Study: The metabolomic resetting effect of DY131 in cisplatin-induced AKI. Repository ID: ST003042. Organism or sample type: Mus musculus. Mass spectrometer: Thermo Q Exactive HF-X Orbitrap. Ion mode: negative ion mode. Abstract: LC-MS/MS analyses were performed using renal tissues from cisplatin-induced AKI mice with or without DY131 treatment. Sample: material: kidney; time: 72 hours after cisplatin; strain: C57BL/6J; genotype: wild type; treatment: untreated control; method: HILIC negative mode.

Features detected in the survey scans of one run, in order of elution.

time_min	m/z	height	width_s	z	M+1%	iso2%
10.28	278.000	2.0e4	28	-	-	-
10.28	310.174	1.2e4	26	-	-	-
10.30	183.004	1.4e4	24	-	-	-
10.30	181.009	1.2e4	27	-	-	-
10.31	211.931	1.1e4	13	-	-	-
10.33	418.902	1.1e4	39	-	-	-
10.33	237.951	8.8e3	13	-	-	-
10.35	295.228	8.7e3	10	-	-	-
10.36	113.023	5.2e4	7	-	-	-
10.43	212.092	8.4e3	16	-	-	-
10.43	207.157	6.7e3	7	-	-	-
10.45	306.171	1.0e4	14	-	-	-
10.45	198.990	8.9e3	12	-	-	-
10.45	389.291	7.4e3	11	-	-	-
10.46	269.212	9.8e3	15	-	-	-
10.46	172.097	9.3e3	11	-	-	-
10.50	249.153	8.6e3	14	-	-	-
10.51	239.999	7.8e3	15	-	-	-
10.53	254.015	8.0e3	9	-	-	-
10.55	137.035	2.5e4	27	-	-	-
10.55	253.217	1.4e4	56	-	-	-
10.58	223.028	8.5e3	4	-	-	-
10.61	244.961	6.0e3	7	-	-	-
10.65	85.003	7.0e4	16	-	-	-
10.65	180.066	1.3e4	39	-	-	-
10.66	85.028	6.4e4	44	-	-	-
10.70	182.988	1.3e4	6	-	-	-
10.70	253.092	7.0e3	7	-	-	-
10.71	425.123	9.0e3	5	-	-	-
10.71	306.171	8.4e3	10	-	-	-
10.71	303.232	6.8e3	7	-	-	-
10.73	139.050	1.5e4	17	-	-	-
10.75	200.022	8.0e3	6	-	-	-
10.75	864.577	6.6e3	8	-	-	-
10.76	96.008	4.7e4	24	-	-	-
10.76	207.050	9.7e3	19	-	-	-
10.76	398.124	6.5e3	8	-	-	-
10.78	205.159	6.2e3	14	-	-	-
10.80	221.066	3.7e4	42	-	-	-
10.80	267.090	1.5e4	32	-	-	-
10.80	169.833	6.9e3	8	-	-	-
10.81	134.893	1.6e4	10	-	-	-
10.81	425.122	8.5e3	7	-	-	-
10.83	308.187	1.1e4	14	-	-	-
10.83	203.988	8.2e3	36	-	-	-
10.85	138.019	1.2e5	47	-	-	-
10.85	183.004	1.5e4	16	-	-	-
10.91	184.937	3.8e4	23	-	-	-
10.96	208.984	3.2e4	9	-	-	-
10.96	194.081	1.6e4	38	-	-	-
10.98	119.946	7.0e4	8	-	-	-
10.98	284.267	2.1e4	34	-	-	-
11.01	119.975	7.1e4	8	-	-	-
11.01	138.940	3.4e4	6	-	-	-
11.01	158.911	2.4e4	36	-	-	-
11.02	248.973	6.7e4	46	-	-	-
11.02	339.927	2.2e4	17	-	-	-
11.04	357.937	2.5e4	22	-	-	-
11.06	227.004	3.6e4	28	-	-	-
11.06	270.935	2.2e4	10	-	-	-
11.07	118.040	3.4e4	58	-	-	-
11.07	233.154	2.9e4	41	-	-	-
11.07	241.216	2.4e4	10	-	-	-
11.07	186.932	1.8e4	15	-	-	-
11.12	141.937	4.4e4	11	-	-	-
11.12	235.181	3.0e4	19	-	-	-
11.12	258.920	2.8e4	21	-	-	-
11.12	162.055	2.8e4	63	-	-	-
11.14	170.081	1.8e4	9	-	-	-
11.15	193.008	4.1e4	75	-	-	-
11.15	180.041	2.5e4	5	-	-	-
11.15	185.154	2.5e4	16	-	-	-
11.17	244.960	2.2e4	27	-	-	-
11.18	166.983	1.3e5	33	-	-	-
11.18	99.005	1.0e5	33	-	-	-
11.18	233.154	2.7e4	9	-	-	-
11.20	116.070	6.6e4	7	-	-	-
11.20	168.102	3.6e4	29	-	-	-
11.20	182.988	3.3e4	25	-	-	-
11.20	284.267	3.1e4	25	-	-	-
11.20	182.081	1.8e4	16	-	-	-
11.21	74.024	1.8e4	9	-	-	-
11.23	169.061	2.7e4	22	-	-	-
11.23	164.034	2.2e4	22	-	-	-
11.25	159.008	4.5e4	21	-	-	-
11.25	308.187	4.4e4	19	-	-	-
11.28	204.970	2.1e4	24	-	-	-
11.29	310.174	3.8e4	38	-	-	-
11.29	170.081	2.3e4	6	-	-	-
11.31	254.960	5.7e4	52	-	-	-
11.31	78.966	2.8e4	6	-	-	-
11.32	138.940	4.9e4	13	-	-	-
11.32	150.055	2.8e4	60	-	-	-
11.34	267.073	5.9e4	29	-	-	-
11.37	134.972	6.9e4	29	-	-	-
11.37	257.960	2.8e4	9	-	-	-
11.37	212.092	1.8e4	17	-	-	-
11.39	142.050	5.9e4	30	-	-	-
11.40	159.065	4.9e4	7	-	-	-
11.42	192.957	2.5e4	9	-	-	-
11.42	237.091	2.0e4	21	-	-	-
11.43	233.154	2.5e4	5	-	-	-
11.45	138.940	5.5e4	30	-	-	-
11.45	314.928	4.0e4	25	-	-	-
11.47	156.990	1.4e5	8	-	-	-
11.47	227.014	2.8e4	9	-	-	-
11.48	182.081	2.2e4	12	-	-	-
11.48	240.000	2.2e4	55	-	-	-
11.50	156.997	1.6e5	33	-	-	-
11.50	116.070	7.8e4	23	-	-	-
11.50	201.019	4.1e4	48	-	-	-
11.51	142.019	5.5e4	18	-	-	-
11.51	185.081	3.9e4	20	-	-	-
11.55	298.156	5.4e4	54	-	-	-
11.56	203.988	1.7e4	11	-	-	-
11.58	191.055	2.6e4	52	-	-	-
11.58	74.024	1.9e4	15	-	-	-
11.59	211.108	2.7e4	29	-	-	-
11.59	194.081	1.8e4	7	-	-	-
11.61	118.040	4.3e4	30	-	-	-
11.61	149.002	2.2e4	8	-	-	-
11.62	134.972	6.6e4	9	-	-	-
11.62	185.154	3.4e4	15	-	-	-
11.62	170.081	2.5e4	13	-	-	-
11.62	253.216	2.4e4	10	-	-	-
11.64	169.061	2.7e4	9	-	-	-
11.66	133.049	2.3e4	9	-	-	-
11.67	223.027	2.6e4	22	-	-	-
11.71	212.092	2.0e4	11	-	-	-
11.72	198.113	1.8e4	5	-	-	-
11.72	194.081	1.8e4	8	-	-	-
11.74	116.034	6.4e4	12	-	-	-
11.74	164.020	2.7e4	9	-	-	-
11.80	308.187	3.6e4	10	-	-	-
11.82	258.957	3.0e4	20	-	-	-
11.83	182.081	2.1e4	8	-	-	-
11.86	164.034	2.3e4	10	-	-	-
11.94	185.081	2.9e4	17	-	-	-
